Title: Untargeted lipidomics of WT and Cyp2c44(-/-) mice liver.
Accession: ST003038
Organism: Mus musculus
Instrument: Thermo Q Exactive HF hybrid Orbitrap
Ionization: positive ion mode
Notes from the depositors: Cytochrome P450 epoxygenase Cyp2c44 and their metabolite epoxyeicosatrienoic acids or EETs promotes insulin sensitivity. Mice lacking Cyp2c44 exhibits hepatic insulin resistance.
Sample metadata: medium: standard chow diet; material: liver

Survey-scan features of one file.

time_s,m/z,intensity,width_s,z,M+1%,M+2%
367,928.557,1.2e6,7,1,58,-
367,854.518,1.2e6,4,-,-,-
367,690.398,1.2e6,6,-,-,-
367,626.500,1.2e6,10,-,-,-
367,572.454,1.1e6,8,-,-,-
367,708.481,1.1e6,3,-,-,-
367,674.403,1.1e6,3,-,-,-
367,758.461,1.1e6,4,-,-,-
367,642.494,1.1e6,6,-,-,-
367,612.486,1.1e6,20,-,-,-
367,413.178,1.0e6,7,-,-,-
367,810.491,1.0e6,5,-,-,-
367,514.410,1.0e6,48,-,-,-
367,374.217,1.0e6,52,-,-,-
367,383.167,9.8e5,7,-,-,-
367,390.212,9.7e5,49,-,-,-
367,614.500,9.5e5,13,-,-,-
367,568.458,9.5e5,33,-,-,-
367,584.490,9.4e5,12,-,-,-
367,860.534,9.2e5,7,-,-,-
367,596.488,8.9e5,14,-,-,-
368,454.389,9.0e6,5,1,29,-
368,870.551,8.9e6,6,1,54,-
368,673.435,4.6e6,6,1,59,20
368,284.258,4.5e6,3,-,-,-
368,854.557,3.6e6,10,1,49,-
368,381.336,3.4e6,7,-,-,-
368,381.297,3.1e6,4,-,-,-
368,556.459,3.0e6,5,1,33,-
368,430.390,2.6e6,4,-,-,-
368,286.229,2.5e6,5,-,-,-
368,862.549,2.0e6,8,1,51,-
368,664.420,2.0e6,4,1,50,-
368,844.537,1.9e6,8,1,55,-
368,376.233,1.7e6,50,-,-,-
368,514.446,1.7e6,11,-,-,-
368,853.544,1.5e6,11,-,-,-
368,772.478,1.5e6,4,-,-,-
368,746.462,1.5e6,6,-,-,-
368,812.508,1.4e6,8,-,-,-
368,586.468,1.2e6,34,-,-,-
368,598.505,1.2e6,16,-,-,-
368,668.413,1.1e6,7,-,-,-
368,628.515,1.1e6,12,-,-,-
368,754.429,1.1e6,5,-,-,-
368,436.254,1.0e6,52,-,-,-
368,584.452,1.0e6,7,-,-,-
368,676.420,9.9e5,4,-,-,-
368,558.472,9.8e5,10,-,-,-
368,463.414,9.6e5,5,-,-,-
369,450.298,5.8e6,3,-,-,-
369,303.232,5.4e6,5,1,22,-
369,403.282,5.0e6,3,-,-,-
369,428.316,4.1e6,3,1,31,-
369,892.533,2.8e6,8,1,41,-
369,403.318,1.8e6,3,-,-,-
369,869.538,1.8e6,7,-,-,-
369,505.386,1.4e6,9,-,-,-
369,760.477,1.4e6,5,-,-,-
369,519.402,1.3e6,9,-,-,-
369,662.404,1.3e6,4,-,-,-
369,481.426,1.2e6,8,-,-,-
369,369.152,1.2e6,8,-,-,-
369,449.360,1.1e6,8,-,-,-
369,420.259,1.1e6,50,-,-,-
369,339.142,1.1e6,10,-,-,-
369,427.194,9.8e5,7,-,-,-
369,521.417,9.6e5,5,-,-,-
369,355.173,8.9e5,9,-,-,-
369,877.537,8.8e5,8,-,-,-
370,287.237,7.5e6,5,1,23,-
370,554.176,5.8e6,5,1,46,-
370,652.439,3.7e6,7,1,41,-
370,542.478,2.1e6,7,-,-,-
370,900.524,1.6e6,11,1,56,-
370,468.440,1.3e6,11,-,-,-
370,547.434,1.2e6,5,-,-,-
370,397.183,1.2e6,9,-,-,-
370,341.157,1.1e6,10,-,-,-
370,411.199,1.0e6,8,-,-,-
371,624.387,1.2e6,6,-,-,-
371,422.411,1.2e6,11,-,-,-
371,295.115,1.1e6,9,-,-,-
372,458.384,2.2e6,11,-,-,-
372,638.403,1.4e6,8,-,-,-
372,348.288,1.4e6,4,-,-,-
372,451.377,1.2e6,10,-,-,-
372,689.459,1.1e6,9,-,-,-
372,217.018,1.0e6,4,-,-,-
373,852.541,2.9e6,11,-,-,-
373,802.525,2.3e6,4,1,49,-
373,347.295,1.7e6,4,-,-,-
373,658.366,1.3e6,5,-,-,-
373,540.329,1.0e6,4,-,-,-
374,326.306,3.1e6,6,-,-,-
374,285.221,2.7e6,9,1,21,-
374,702.469,2.2e6,3,1,44,-
374,716.451,1.3e6,12,1,46,-
374,496.436,1.1e6,15,-,-,-
375,472.400,6.5e6,5,-,-,-
375,808.571,3.1e6,7,1,45,-
375,421.368,2.8e6,7,1,28,-
375,383.352,2.7e6,4,-,-,-
375,400.378,1.9e6,4,-,-,-
375,341.305,1.8e6,5,-,-,-
375,446.399,1.3e6,4,-,-,-
376,710.461,4.8e6,4,1,36,-
376,696.446,4.1e6,5,1,36,-
376,436.355,2.6e6,4,-,-,-
377,1005.688,3.0e6,4,-,-,-
377,700.456,2.2e6,5,-,-,-
378,521.409,3.7e6,8,-,-,-
378,527.356,3.6e6,7,-,-,-
378,506.359,1.8e6,4,-,-,-
378,521.384,1.8e6,8,-,-,-
379,1069.715,7.1e6,4,1,59,-
379,706.503,5.9e6,5,1,46,-
379,1571.094,2.3e6,4,1,76,31
379,522.383,1.5e6,5,-,-,-
379,261.929,1.2e6,4,-,-,-
380,524.407,8.6e6,6,-,-,-
380,440.409,6.0e6,8,1,31,-
380,422.398,4.3e6,4,-,-,-
380,423.383,3.3e6,8,1,29,-
380,1059.225,2.2e6,3,-,-,-
380,760.476,2.2e6,6,-,-,-
380,725.580,2.0e6,5,-,-,-
380,582.424,1.6e6,4,-,-,-
380,468.403,1.3e6,6,-,-,-
381,718.400,4.3e6,6,1,45,-
381,1145.771,3.3e6,5,1,64,-
381,850.594,3.1e6,4,-,-,-
381,462.368,1.1e6,10,-,-,-
382,588.343,8.9e6,4,1,30,-
382,498.414,6.7e6,6,1,34,-
382,838.522,5.2e6,5,-,-,-
382,850.522,2.9e6,5,1,45,-
382,322.274,2.7e6,5,-,-,-
382,702.471,2.2e6,5,1,48,-
382,630.374,2.2e6,6,1,41,-
382,339.141,1.9e6,4,-,-,-
382,295.115,1.5e6,4,-,-,-
382,660.363,1.4e6,6,-,-,-
382,429.298,1.0e6,7,-,-,-
382,369.152,1.0e6,4,-,-,-
382,297.131,9.7e5,4,-,-,-
382,355.173,9.4e5,4,-,-,-
382,424.341,9.1e5,5,-,-,-
382,383.167,9.0e5,4,-,-,-
383,736.477,4.7e6,6,1,42,21
383,758.458,3.5e6,4,1,39,-
383,722.498,2.0e6,4,-,-,-
383,924.522,1.6e6,6,1,55,-
383,704.451,1.4e6,16,-,-,-
383,662.573,1.1e6,198,1,56,-
383,416.372,9.9e5,6,-,-,-
383,455.409,9.1e5,5,-,-,-
384,532.336,7.6e6,4,1,29,-
384,876.536,2.7e6,14,1,50,-
384,654.400,2.0e6,5,1,37,-
384,748.479,1.7e6,4,-,-,-
384,668.415,1.6e6,4,1,29,-
384,506.419,1.4e6,5,-,-,-
384,451.377,1.4e6,6,-,-,-
384,874.522,1.3e6,6,1,53,-
384,734.435,1.1e6,4,-,-,-
384,586.385,1.0e6,4,-,-,-
384,510.355,6.7e6,4,1,29,-
384,520.279,5.0e6,8,1,24,-
384,634.426,4.8e6,4,1,47,-
384,453.393,4.1e6,9,1,28,-
384,712.455,2.7e6,8,1,43,-
384,1005.689,2.4e6,6,1,59,-
384,414.304,1.2e6,4,-,-,-
384,548.310,1.2e6,5,-,-,-
384,384.383,1.1e6,4,-,-,-
384,770.535,9.1e5,6,-,-,-
384,560.369,8.9e5,6,-,-,-
385,1444.955,5.9e6,4,1,76,-
385,482.364,4.6e6,7,1,22,-
385,348.290,1.5e6,6,-,-,-
385,308.295,1.5e6,4,-,-,-
385,482.398,1.0e6,4,-,-,-
386,482.356,4.6e6,7,-,-,-
387,672.387,1.4e6,6,-,-,-
388,786.493,8.4e6,4,1,49,20
388,463.303,4.7e6,7,-,-,-
388,700.455,4.5e6,7,1,46,-
388,962.561,3.9e6,6,1,31,-
388,408.394,3.8e6,11,-,-,-
388,447.308,2.8e6,3,-,-,-
388,475.376,2.7e6,7,-,-,-
388,442.352,2.6e6,4,-,-,-
388,393.261,2.5e6,3,-,-,-
388,900.523,2.0e6,12,1,47,-
388,796.474,1.6e6,5,-,-,-
388,510.452,1.4e6,7,-,-,-
388,732.483,1.3e6,4,-,-,-
388,860.539,1.2e6,10,-,-,-
388,518.321,1.1e6,8,-,-,-
